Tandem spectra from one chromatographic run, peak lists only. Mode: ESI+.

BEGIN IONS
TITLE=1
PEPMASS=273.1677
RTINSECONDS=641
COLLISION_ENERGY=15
119.0729 132
132.0569 116
133.0726 79
148.1130 85
157.0457 106
172.1161 100
181.0859 85
218.1915 127
232.1469 95
273.1708 999
END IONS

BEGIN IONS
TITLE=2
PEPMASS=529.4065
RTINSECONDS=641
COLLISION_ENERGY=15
135.0068 657
184.8841 999
186.8930 394
220.1190 631
261.0711 867
267.0956 420
322.8611 394
327.2268 894
349.1766 500
366.0724 736
503.3816 736
529.4010 366
END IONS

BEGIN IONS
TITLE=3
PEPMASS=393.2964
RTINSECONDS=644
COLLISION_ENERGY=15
136.1136 999
136.9891 428
205.8956 270
219.8596 314
222.1850 396
233.9553 412
239.1392 254
245.0649 634
272.7500 333
282.1787 460
294.1618 254
336.1198 444
337.1852 270
374.8396 238
381.0762 555
384.0988 460
393.2974 807
END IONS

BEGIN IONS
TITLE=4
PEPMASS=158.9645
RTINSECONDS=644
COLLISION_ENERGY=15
115.0542 341
131.0959 176
143.0699 150
143.0749 530
144.0805 999
146.0829 270
147.0789 208
156.0793 341
END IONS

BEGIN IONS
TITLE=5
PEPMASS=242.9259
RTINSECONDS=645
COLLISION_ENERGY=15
105.9026 333
120.0838 684
124.0865 278
144.0806 407
148.0879 611
158.0954 407
160.0850 259
173.1055 259
196.1142 351
200.1104 333
203.1047 999
203.1312 426
213.1045 407
END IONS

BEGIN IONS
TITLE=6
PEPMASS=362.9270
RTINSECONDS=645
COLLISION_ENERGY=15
160.0849 807
189.8009 577
249.0438 999
273.0519 653
296.0968 577
306.1621 653
END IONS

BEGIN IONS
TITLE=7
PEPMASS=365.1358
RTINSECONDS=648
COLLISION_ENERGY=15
163.1515 294
186.8857 450
186.9076 431
246.1772 274
253.0278 353
299.0134 744
300.8907 313
313.3367 960
365.1353 999
END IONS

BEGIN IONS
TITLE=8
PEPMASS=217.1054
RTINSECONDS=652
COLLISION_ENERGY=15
103.9187 322
120.0705 286
143.0880 306
143.8603 483
156.8326 306
158.0783 467
160.0890 999
161.0835 516
163.1358 451
175.1040 532
176.0942 419
176.1191 419
178.1098 403
217.1053 790
END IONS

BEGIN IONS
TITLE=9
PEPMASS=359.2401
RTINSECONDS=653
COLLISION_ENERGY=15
170.8989 36
184.8888 38
225.0283 36
232.1970 40
258.7247 69
275.1131 38
359.2390 999
359.2454 703
END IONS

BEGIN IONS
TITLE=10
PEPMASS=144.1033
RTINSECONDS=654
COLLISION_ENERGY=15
132.0831 999
144.1016 881
END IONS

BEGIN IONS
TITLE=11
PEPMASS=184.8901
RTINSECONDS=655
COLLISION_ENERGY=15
114.0964 414
116.0479 536
126.1263 390
129.9185 999
145.0713 580
156.0797 366
170.0938 341
171.0903 463
174.0862 731
175.0125 609
END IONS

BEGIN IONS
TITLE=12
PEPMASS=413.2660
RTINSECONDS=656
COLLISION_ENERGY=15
135.9035 615
223.9072 563
272.9025 538
273.1083 538
301.2467 512
312.8124 461
324.7670 999
327.1755 666
356.9748 538
371.1653 615
387.1901 743
389.2614 512
398.2469 538
398.3944 819
413.2658 916
END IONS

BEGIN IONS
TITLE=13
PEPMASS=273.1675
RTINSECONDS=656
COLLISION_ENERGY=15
108.0693 369
115.0939 293
132.0690 254
135.0713 216
145.0872 445
184.1132 178
202.1644 242
207.1317 191
213.1293 240
216.0814 356
218.1553 267
229.0682 191
256.0964 178
273.1658 999
END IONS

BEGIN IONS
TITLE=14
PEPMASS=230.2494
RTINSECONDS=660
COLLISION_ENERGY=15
106.0645 799
114.0459 413
116.0534 375
131.0613 375
134.0986 425
135.0678 398
146.0919 624
158.0975 500
160.1117 375
162.1278 375
173.0725 824
173.0826 400
175.1012 350
189.1371 375
213.1133 999
216.1360 524
END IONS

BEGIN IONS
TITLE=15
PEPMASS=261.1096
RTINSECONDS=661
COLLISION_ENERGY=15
116.0507 444
163.1269 805
165.0970 638
177.1490 999
188.1429 638
202.1546 500
207.0790 943
217.1687 666
220.1677 470
END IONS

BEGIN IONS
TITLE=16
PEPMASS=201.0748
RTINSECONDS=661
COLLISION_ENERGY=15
111.0893 999
130.0678 274
134.0982 205
155.0592 520
157.0512 205
160.0979 383
176.1156 274
END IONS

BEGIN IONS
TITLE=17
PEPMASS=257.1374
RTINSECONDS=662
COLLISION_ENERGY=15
132.0820 428
134.0941 682
171.1057 628
177.1157 657
198.0766 999
198.1296 885
218.1680 628
257.1346 485
END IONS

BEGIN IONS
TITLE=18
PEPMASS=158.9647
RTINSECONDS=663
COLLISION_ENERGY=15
105.0433 971
115.0560 999
117.0571 610
117.0739 527
130.0653 777
140.0741 610
END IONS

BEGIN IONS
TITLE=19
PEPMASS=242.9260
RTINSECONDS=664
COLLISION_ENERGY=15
107.0605 511
121.0736 465
124.0890 333
141.0585 755
145.0871 577
148.0851 843
156.0819 333
157.0909 999
168.1407 333
186.0922 621
188.1400 577
199.1362 644
202.0979 621
205.1094 955
225.0118 333
226.0716 355
END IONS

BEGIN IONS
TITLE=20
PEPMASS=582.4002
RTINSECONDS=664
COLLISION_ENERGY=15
106.9544 22
128.9547 35
175.9554 22
190.9863 26
191.0440 24
216.9301 37
242.9276 68
249.9240 52
263.2014 26
296.3311 20
299.1873 24
312.8355 31
337.1613 31
346.8371 24
380.9121 27
443.0555 50
454.7967 22
467.9386 22
472.2316 24
494.1074 20
527.0336 20
534.0157 50
536.0937 29
577.2538 20
578.4477 20
582.4045 999
END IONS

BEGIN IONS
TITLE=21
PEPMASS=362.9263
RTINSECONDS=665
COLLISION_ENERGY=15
124.0884 833
161.0182 333
236.9709 395
255.1476 687
262.8687 999
END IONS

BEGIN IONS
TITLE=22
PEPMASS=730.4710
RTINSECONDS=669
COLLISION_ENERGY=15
101.0578 178
127.1653 155
158.0291 255
198.8711 200
222.9107 244
232.2102 200
238.2033 200
260.8641 233
284.9814 155
288.9225 210
292.0182 211
305.0069 377
310.8394 266
322.0368 189
323.1138 189
336.9425 178
352.8419 255
357.8990 211
377.1542 200
383.1013 189
452.8538 355
492.8378 389
529.1077 255
542.3525 266
624.8354 266
637.2034 311
640.3518 266
664.4454 999
695.4416 455
END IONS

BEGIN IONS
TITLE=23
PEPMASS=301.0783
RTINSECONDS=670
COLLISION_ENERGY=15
159.0938 759
199.0313 796
201.8323 533
229.1566 633
260.1627 799
264.8693 500
275.1049 999
END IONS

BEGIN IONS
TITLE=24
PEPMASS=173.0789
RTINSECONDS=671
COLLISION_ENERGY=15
117.0624 605
121.0785 387
127.0545 464
130.0678 938
131.0642 612
132.9848 408
136.0881 510
138.0893 612
141.0353 367
144.0805 449
157.0896 306
158.0717 999
158.0974 483
159.1600 608
160.0823 550
END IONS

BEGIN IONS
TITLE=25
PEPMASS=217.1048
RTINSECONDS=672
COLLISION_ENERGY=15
114.0920 541
135.0639 222
139.0309 389
145.0700 222
148.1155 999
149.0587 319
170.0901 305
172.1146 208
174.1265 264
175.0997 317
188.1009 305
202.0800 513
203.1483 236
204.1492 305
217.1044 833
END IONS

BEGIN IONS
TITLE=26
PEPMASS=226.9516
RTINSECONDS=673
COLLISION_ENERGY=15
123.0573 259
127.0898 278
134.0991 462
148.0905 999
156.0815 481
157.0112 444
157.0810 296
162.1031 296
186.0995 259
189.0824 407
201.1352 259
211.0583 314
212.2356 389
END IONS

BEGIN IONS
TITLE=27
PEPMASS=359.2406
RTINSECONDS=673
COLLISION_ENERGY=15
193.1080 43
217.0783 92
224.0311 61
314.2075 54
359.2438 999
END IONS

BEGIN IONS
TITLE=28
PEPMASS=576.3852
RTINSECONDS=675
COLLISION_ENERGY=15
156.0077 21
174.0152 16
195.9845 35
200.0122 33
203.0569 36
205.7633 23
250.9687 18
301.0559 17
321.3400 16
322.8655 30
332.2585 16
336.7600 20
343.4062 17
349.8336 31
355.1573 20
366.8893 16
367.1479 18
383.1219 16
426.0487 26
435.1759 27
439.9786 20
453.4391 19
477.2688 25
479.3201 33
479.9524 83
490.4754 26
497.3215 33
500.3217 25
502.4401 20
514.1960 29
526.0296 23
555.4115 18
555.9439 35
564.8705 18
566.7037 25
576.3817 999
END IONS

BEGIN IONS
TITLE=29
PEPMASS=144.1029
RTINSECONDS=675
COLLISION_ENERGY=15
103.9559 347
105.9555 648
114.0629 673
115.0493 391
144.0995 999
END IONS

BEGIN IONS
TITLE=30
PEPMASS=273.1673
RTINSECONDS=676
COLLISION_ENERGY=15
132.0545 294
148.0879 158
162.1038 136
171.1171 158
179.7786 136
187.1458 115
188.1429 129
189.1020 129
214.0308 143
214.1324 143
230.1418 272
273.1672 999
END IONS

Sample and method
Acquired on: Waters SYNAPT G2-S
